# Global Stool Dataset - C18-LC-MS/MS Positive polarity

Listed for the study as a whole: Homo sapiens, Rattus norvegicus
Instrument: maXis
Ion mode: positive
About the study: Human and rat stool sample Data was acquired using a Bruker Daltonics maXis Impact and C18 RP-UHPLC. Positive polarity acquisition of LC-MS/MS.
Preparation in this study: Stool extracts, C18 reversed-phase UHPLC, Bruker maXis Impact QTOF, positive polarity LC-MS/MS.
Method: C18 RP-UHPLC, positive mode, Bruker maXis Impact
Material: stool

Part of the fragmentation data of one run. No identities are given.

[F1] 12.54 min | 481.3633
medium: 107.0854, 141.0697, 164.0102, 176.9351, 177.0249, 179.0354, 183.9707, 186.0092, 207.0001, 257.1002, 277.0172, 288.9356, 292.9701, 301.9416, 333.1778, 347.3190, 349.0401, 375.0649, 385.0821, 419.1832, 425.3264, 437.1273, 441.3056, 446.2551, 453.6845, 478.3515, 479.3421
tall: 481.3662

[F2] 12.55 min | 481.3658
medium: 97.1004, 127.1412, 129.0648, 161.0975, 165.1221, 179.0381, 180.0636, 183.0418, 205.2338, 208.0598, 213.0089, 219.1771, 228.2325, 230.9763, 234.9386, 241.1024, 244.8297, 263.1207, 308.9715, 311.9800, 320.9775, 334.1732, 339.0158, 352.0621, 441.1639, 459.2225, 479.3549
tall: 481.3640

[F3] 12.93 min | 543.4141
medium: 97.1003, 122.0624, 133.0857, 162.0128, 180.0980, 184.8803, 195.0334, 218.0894, 241.0806, 249.0871, 259.0575, 267.1500, 281.1996, 294.9261, 315.1880, 327.2282, 339.1619, 343.2246, 353.1965, 357.2538, 358.1786, 396.0099, 419.2440, 437.2684, 523.1133, 523.2498, 541.3726
tall: 543.4180

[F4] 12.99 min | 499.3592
medium: 121.1068, 140.0693, 157.0993, 166.0581, 173.0722, 173.0932, 176.0108, 195.0907, 197.0892, 198.1231, 200.9928, 237.9091, 254.7913, 260.9518, 265.3273, 269.9384, 270.9386, 286.9486, 288.9657, 314.1150, 333.2067, 342.0343, 375.7156, 387.0269, 452.2967, 496.3152, 497.3253
tall: 499.3615

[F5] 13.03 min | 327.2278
medium: 116.9862, 117.9568, 121.0761, 124.1221, 126.0540, 130.1190, 131.0867, 144.9991, 149.0991, 150.1324, 153.0570, 155.0257, 161.1259, 161.9798, 165.1090, 202.8597, 210.8820, 221.1498, 233.9012, 235.8963, 243.8877, 244.8822, 256.2686, 256.9214, 262.8962, 263.8914, 325.2146
tall: 327.2275

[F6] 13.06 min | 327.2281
medium: 65.0518, 111.1171, 116.9754, 117.0268, 121.1001, 124.0822, 131.0889, 135.0811, 139.1097, 140.9822, 141.1191, 144.9919, 145.9341, 157.0767, 192.8712, 194.1227, 207.1212, 211.0721, 219.1443, 220.8808, 230.8646, 238.1051, 239.1860, 246.8831, 279.2162, 303.9200, 325.2092
tall: 327.2297

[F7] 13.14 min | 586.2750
short: 227.1161, 287.1346, 302.1567, 584.2610
medium: 286.1300, 288.1455, 300.1418
tall: 299.1385, 301.1529

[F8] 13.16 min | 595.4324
short: 135.1158, 138.0778, 191.1817, 219.1463, 285.0591, 294.1924, 347.3036
medium: 133.1177, 151.1424, 161.1423, 217.1173, 245.1073, 301.1714, 305.3251, 317.2020, 318.2103, 319.2180, 331.2861, 416.3639, 417.3643, 447.3805, 559.4758, 592.6711, 593.2675, 593.6680
tall: 316.2000, 593.4180, 595.4293

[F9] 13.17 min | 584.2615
short: 227.1181, 269.1027, 298.1266, 584.2601
medium: 286.1300, 287.1334, 288.1458, 297.1219, 300.1410, 301.1520
tall: 299.1384

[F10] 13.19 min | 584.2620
short: 227.1163, 269.1033, 271.1083, 287.1336, 288.1480, 302.1543
medium: 286.1295, 297.1227, 300.1414, 301.1541, 584.2611
tall: 299.1383

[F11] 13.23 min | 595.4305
medium: 145.0565, 153.1455, 163.1522, 165.1013, 177.0855, 177.1225, 203.1380, 217.1478, 248.1433, 259.1223, 261.1447, 263.2362, 273.1443, 302.2174, 316.2004, 317.2032, 318.2125, 319.2201, 401.2878, 411.2115, 434.3796, 472.8150, 579.4302, 592.2663, 592.6738, 593.4133, 593.7072
tall: 595.4316

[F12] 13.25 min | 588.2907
short: 273.1214, 273.1595, 586.2708
medium: 286.1311, 289.1468, 300.1406, 302.1560
tall: 288.1460, 299.1380, 301.1537

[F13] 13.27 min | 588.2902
short: 273.1588, 289.1485, 303.1575, 586.2718
medium: 286.1291, 300.1407, 302.1562
tall: 288.1459, 299.1376, 301.1534

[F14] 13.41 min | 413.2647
medium: 69.9901, 125.1160, 135.1202, 151.0762, 167.1455, 176.0367, 178.9975, 202.9725, 223.1343, 243.8811, 257.1790, 264.0685, 288.3165, 302.1404, 303.7913, 319.1520, 369.0671, 369.1588, 371.1742, 379.1050, 396.3412, 399.2829, 411.3279
tall: 171.0010, 189.0166, 301.1392, 410.4680, 413.2611

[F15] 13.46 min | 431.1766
medium: 144.9295, 149.0916, 162.9098, 165.0832, 177.1250, 180.0656, 181.0806, 184.8909, 187.0022, 191.1074, 197.0094, 201.0177, 209.0350, 237.1580, 255.0351, 279.1561, 300.0957, 308.1480, 315.1873, 317.1737, 322.9845, 357.2643, 381.0544, 384.8041, 395.2578, 412.0661, 415.1473
tall: 431.1750

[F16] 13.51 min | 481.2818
medium: 83.8658, 127.1116, 128.0613, 174.9781, 182.9040, 190.9973, 196.1243, 198.1421, 199.1451, 217.0773, 236.0511, 244.1451, 245.1026, 253.1055, 259.1464, 312.9609, 314.0731, 319.8662, 343.2158, 359.1866, 362.2672, 416.2000, 425.1529, 437.2298, 478.2500, 478.3412, 479.3315
tall: 481.2855

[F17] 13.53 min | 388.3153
medium: 99.0528, 106.0713, 121.0234, 140.1147, 140.9749, 148.1175, 159.1134, 168.0822, 184.8897, 192.1803, 199.0413, 199.1366, 215.1341, 244.1109, 263.1101, 268.1737, 271.0590, 276.0891, 279.1538, 281.9360, 284.8137, 286.2277, 287.1431, 300.1300, 309.2445, 340.0804, 342.2025
tall: 149.0223

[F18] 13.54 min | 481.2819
medium: 95.0466, 95.0795, 122.0599, 161.1281, 177.0896, 184.8841, 190.9945, 191.1071, 209.0924, 228.1262, 242.9445, 243.0809, 267.1883, 287.2273, 299.1528, 308.9824, 312.3563, 316.0948, 329.1616, 339.1793, 346.2592, 382.2192, 391.0130, 405.1110, 434.1181, 439.3771, 466.1816
tall: 481.2799

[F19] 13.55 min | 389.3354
medium: 122.0709, 131.0819, 133.1060, 147.1128, 150.0237, 161.1281, 166.0909, 167.0328, 197.0914, 203.1085, 220.8539, 225.1550, 239.0903, 247.1233, 256.0775, 266.1950, 276.1453, 287.0926, 301.2192, 319.1449, 341.1333, 343.1776, 344.3237, 355.1108, 387.1744, 387.2549, 389.3306
tall: 149.0219

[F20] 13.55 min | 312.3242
medium: 102.0907, 107.0521, 107.0850, 109.0958, 121.1087, 123.1119, 127.9714, 130.1255, 131.0821, 133.0991, 135.1168, 142.9952, 149.1304, 168.8820, 170.1320, 181.1046, 186.1360, 190.9039, 230.1394, 240.1333, 241.2312, 247.2295, 258.1426, 275.8084, 295.0653, 310.1400, 310.3043
tall: 312.3246

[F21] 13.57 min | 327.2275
short: 111.0937, 131.0727, 139.0719, 154.0049, 163.1071, 163.1376, 202.8676, 216.0620, 238.8835, 247.2387, 256.2543, 283.1988, 285.2228, 292.1904
medium: 49.0393, 107.0897, 117.9618, 165.1060, 173.0193, 186.2197, 210.8892, 215.8874, 220.8655, 234.9019, 257.2713, 285.3168, 325.2110
tall: 327.2272

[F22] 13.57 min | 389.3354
medium: 121.0277, 145.0634, 150.0237, 150.9613, 155.0080, 167.0376, 171.1185, 175.1121, 179.0347, 184.9229, 186.8878, 205.0876, 228.9076, 256.1693, 266.1105, 266.2013, 282.0927, 287.1598, 293.1527, 313.1681, 315.1093, 343.1736, 345.2647, 347.0732, 362.3804, 367.0572
tall: 149.0238, 387.2993

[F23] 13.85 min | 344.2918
medium: 95.0832, 109.1061, 133.1034, 145.0129, 147.1149, 173.1239, 173.9984, 175.0382, 176.1181, 180.0012, 181.9533, 186.1384, 191.9017, 219.0846, 223.0209, 228.1921, 232.1668, 237.1635, 242.0805, 260.1581, 263.2354, 276.9579, 284.2063, 297.1749, 298.2316, 310.0939, 314.1465
tall: 344.2906

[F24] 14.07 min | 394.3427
short: 106.0674, 121.1213, 135.0979, 138.1050, 158.9982, 171.0558, 182.7985, 226.9682, 282.2218, 323.2573, 324.2552, 347.2165, 374.9968
medium: 134.0952, 322.2502
tall: 394.3439

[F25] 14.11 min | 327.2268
short: 109.0954, 163.1499, 175.9939, 206.1332, 210.8928, 215.8865, 325.3059
medium: 186.2218, 187.2272, 192.8699, 203.0455, 212.1988, 217.8825, 220.8678, 222.1223, 228.8934, 233.8938, 245.8737, 253.9148, 254.9104, 256.8876, 261.8905, 263.8906, 281.1846, 316.8894, 325.1839, 325.2096
tall: 327.2274

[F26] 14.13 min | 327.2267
medium: 117.9603, 147.0762, 148.0880, 149.1260, 156.9838, 158.9599, 166.1570, 168.0894, 185.0930, 186.2256, 192.8719, 194.8591, 204.8605, 210.8848, 217.8885, 219.8971, 230.9012, 231.8849, 232.8606, 233.8990, 234.8955, 240.8693, 258.8850, 267.1842, 285.2423, 325.1739, 325.2103
tall: 327.2275

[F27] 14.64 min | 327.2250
short: 148.1158, 163.1359, 165.1017, 186.2174, 187.0282, 193.8682, 194.9991, 218.8737, 246.9081, 260.8197
medium: 115.9610, 158.9642, 164.7954, 210.8820, 215.8861, 221.9813, 228.8903, 233.8978, 235.8868, 238.8733, 243.8782, 245.8778, 251.9047, 256.8861, 261.8890, 325.2124, 325.2515
tall: 327.2238

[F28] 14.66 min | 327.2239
medium: 55.0844, 115.9620, 116.9685, 120.9608, 135.0424, 151.1478, 158.9609, 184.2054, 192.8709, 210.8742, 215.8857, 217.8817, 220.8686, 228.8886, 230.8651, 231.8710, 232.8614, 233.8980, 235.8953, 238.8759, 243.8780, 245.8766, 256.8866, 262.8911, 280.2233, 325.2094, 325.2711
tall: 327.2238

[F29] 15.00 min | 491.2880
medium: 113.1144, 118.9659, 127.0332, 142.1005, 158.9641, 243.0334, 243.1171, 265.1893, 285.1410, 287.1535, 289.7884, 292.8415, 313.2017, 321.2308, 336.7836, 341.2009, 381.7932, 432.3276, 447.1913, 448.2133, 453.3578, 453.7685, 479.1464, 488.3782, 489.2786, 489.3558
tall: 434.2294, 491.2850

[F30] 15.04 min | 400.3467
medium: 123.0371, 128.9538, 145.0419, 172.0532, 172.1304, 176.0707, 189.0459, 190.9996, 203.1845, 234.9795, 265.1700, 265.9442, 272.0699, 284.1552, 284.1887, 284.2482, 285.2620, 286.2162, 303.1768, 355.0038, 369.1985, 372.1875, 381.1450, 385.3281, 398.0619, 398.1372, 398.3832
tall: 400.3459

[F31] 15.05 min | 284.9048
medium: 99.9593, 142.9596, 174.8537, 186.1411, 190.8787, 193.8718, 202.8927, 217.8881, 223.8676, 226.8955, 228.9461, 234.8942, 245.8768, 251.9074
tall: 115.9622, 117.9575, 192.8697, 202.8630, 203.8821, 210.8801, 212.8751, 215.8857, 220.8638, 228.8923, 230.8673, 233.8921, 235.8930, 238.8739

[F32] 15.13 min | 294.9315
medium: 98.9579, 118.9595, 119.9539, 119.9889, 121.8753, 122.0948, 125.9598, 133.9729, 135.9703, 149.0668, 158.9602, 166.0774, 178.1573, 190.8561, 212.0708, 229.9468, 230.9558, 231.1310, 238.1245, 247.9639, 249.1630, 252.2537, 255.7765, 262.1321, 293.1267, 293.2390
tall: 115.9614, 117.9562

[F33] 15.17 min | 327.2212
medium: 116.9705, 117.9535, 126.9683, 158.9572, 165.1046, 170.0611, 192.8699, 201.9841, 212.8703, 213.8837, 215.8855, 217.8796, 218.8810, 220.8640, 228.8906, 230.8651, 233.8434, 233.8933, 233.9217, 234.8979, 235.8875, 238.8681, 243.8779, 263.8869, 282.1506, 325.1630, 325.2069
tall: 327.2206

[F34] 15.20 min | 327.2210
medium: 83.8932, 100.9553, 115.9622, 116.9686, 150.0949, 158.9575, 192.8685, 210.8791, 215.8843, 217.8789, 220.8609, 221.8606, 224.8670, 228.8862, 230.8558, 233.8950, 235.8887, 238.8723, 245.8709, 246.8737, 247.8748, 253.8985, 261.8890, 262.8982, 267.1664, 325.2040
tall: 243.8759, 327.2206

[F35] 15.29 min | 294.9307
medium: 45.0287, 98.9598, 104.9339, 116.9707, 117.9832, 118.9600, 120.9531, 125.9619, 134.0658, 135.9690, 144.0734, 162.0647, 181.0554, 184.8436, 207.0238, 212.1053, 228.1128, 247.9652, 249.1032, 250.1396, 281.2107, 293.0856, 293.2524
tall: 115.9614, 117.9576, 119.9494, 211.9395, 229.9520

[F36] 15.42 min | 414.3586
medium: 109.0703, 136.0962, 139.0173, 145.0985, 151.1069, 159.1148, 165.0834, 189.0393, 195.0579, 199.0676, 211.0236, 214.9832, 241.0374, 241.9703, 243.0444, 255.0482, 260.7557, 276.1423, 281.1891, 289.1374, 311.8927, 340.1277, 367.1462, 380.8555, 411.2943, 412.2018, 412.2684
tall: 414.3611

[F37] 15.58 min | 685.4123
medium: 132.9768, 173.1276, 173.1485, 209.0728, 219.0413, 227.0323, 265.8933, 275.1912, 300.0570, 304.1164, 315.1907, 321.2318, 326.9321, 377.9470, 399.2054, 413.9663, 433.2876, 466.0583, 475.2823, 515.3267, 520.1616, 568.7754, 593.1320, 602.4478, 664.0078, 683.0945, 683.4402
tall: 685.4155

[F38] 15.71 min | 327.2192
medium: 115.9597, 126.9671, 133.9730, 146.9065, 158.9613, 174.1252, 186.2152, 194.8648, 210.8789, 215.8820, 216.8937, 217.8793, 219.9127, 220.8591, 222.8575, 230.8634, 231.9068, 233.8964, 235.0076, 235.8921, 238.8720, 240.8663, 243.8804, 261.8851, 263.8841, 279.0457, 325.2049
tall: 327.2196

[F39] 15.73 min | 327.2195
medium: 98.9592, 116.9707, 126.9637, 154.8852, 158.9863, 175.8606, 186.2083, 192.8653, 202.8575, 204.8587, 210.8778, 215.8829, 216.1061, 217.8754, 220.8621, 228.8873, 230.8587, 231.8590, 235.8851, 238.8752, 243.8731, 245.8694, 246.8730, 261.8823, 300.2253, 325.2053
tall: 233.8910, 327.2191

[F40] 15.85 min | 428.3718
short: 187.1380, 189.0080, 189.1420, 210.9988, 241.0667, 295.0807, 300.1316, 307.1976, 328.2223, 339.1438, 346.2010, 360.8771, 383.2616
medium: 117.9757, 158.9594, 178.9977, 185.0044, 225.0679, 228.8800, 235.0710, 315.1886, 342.1778, 344.2178, 349.1735, 385.2491, 409.1982, 426.2231
tall: 428.3738

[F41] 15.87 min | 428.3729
medium: 134.9267, 153.0053, 158.9562, 170.9912, 176.0656, 176.9846, 181.0429, 186.9991, 189.0028, 195.0120, 197.1217, 201.0115, 207.0932, 209.0745, 221.0362, 226.0109, 252.1184, 259.1385, 294.9368, 295.0836, 301.1410, 339.3556, 343.2150, 399.3422, 413.3316, 413.4749, 426.2038
tall: 428.3760

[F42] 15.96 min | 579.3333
medium: 60.0732, 178.0072, 197.1836, 232.1244, 240.9713, 255.0532, 255.1072, 264.2581, 275.1079, 279.1216, 285.0915, 289.2353, 306.9331, 327.2153, 329.1379, 341.2044, 343.2141, 358.1826, 373.0157, 373.0541, 373.1578, 443.1393, 510.2478, 519.6614, 526.8454, 576.3973, 577.3337
tall: 579.3333

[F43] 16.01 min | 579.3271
medium: 163.0690, 194.0829, 200.0935, 212.9288, 214.0614, 220.9975, 285.8084, 285.9932, 287.1002, 315.1732, 323.0812, 327.2166, 328.2069, 343.2095, 370.4122, 373.2293, 385.9388, 413.2621, 435.1609, 493.2350, 505.3278, 506.3203, 516.8042, 547.7789, 576.4005, 577.3458, 577.4795
tall: 579.3269

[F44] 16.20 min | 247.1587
short: 136.0794
medium: 107.0582, 125.0857, 165.1084, 189.1075
tall: 124.0831, 148.0826

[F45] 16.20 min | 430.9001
short: 127.8960, 135.1119, 160.9598, 173.8970, 186.8775, 388.2090, 429.3486
medium: 81.9452, 83.1135, 90.9737, 159.9627, 172.1036, 184.8834, 196.1163, 209.1213, 239.1269, 250.8742, 252.8616, 273.0647, 294.9265, 295.0779, 306.0288, 361.1310, 388.0054, 392.1196, 429.1880
tall: 158.9595, 226.9445

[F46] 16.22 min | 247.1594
short: 107.0582, 189.1081, 190.1180
medium: 125.0860, 149.0861, 165.1097
tall: 124.0834, 148.0826

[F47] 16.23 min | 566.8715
medium: 132.9866, 144.0776, 144.0990, 166.0842, 182.8860, 184.8798, 209.2424, 216.0334, 216.9166, 227.9490, 228.9923, 232.1251, 239.0751, 250.8589, 252.1135, 252.8666, 267.2661, 272.1693, 284.8334, 294.9332, 320.8565, 365.7357, 385.1610, 438.9577, 564.3577, 564.6229
tall: 158.9589, 226.9433

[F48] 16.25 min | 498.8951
medium: 156.0378, 158.9339, 159.9709, 178.1061, 182.8897, 184.0627, 189.1101, 191.0586, 222.9037, 223.9138, 229.1221, 230.1352, 235.0512, 238.9098, 250.8596, 252.8728, 294.9451, 303.1323, 326.7970, 328.8015, 337.0999, 357.1630, 368.7621, 378.2775, 393.8680, 496.8229
tall: 158.9622, 226.9507

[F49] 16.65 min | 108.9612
tall: 47.2602, 53.6925, 61.3512, 64.8548, 77.5055, 80.7821, 95.9539, 97.9345, 98.9625, 102.2496

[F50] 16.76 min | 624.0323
short: 351.9592, 393.9693, 475.9922, 558.0150, 624.0345
medium: 477.9863, 540.0051
tall: 622.0286

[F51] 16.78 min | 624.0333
short: 393.9667, 455.9840, 475.9922, 558.0152, 624.0303
medium: 477.9877, 540.0048
tall: 622.0291

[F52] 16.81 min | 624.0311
short: 413.9747, 475.9948, 624.0327
medium: 393.9700, 477.9883, 540.0057, 558.0169
tall: 622.0294

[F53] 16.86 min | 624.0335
short: 331.9505, 393.9693, 413.9754, 415.9699, 455.9889, 475.9910, 477.9898
medium: 540.0039, 558.0153
tall: 622.0284
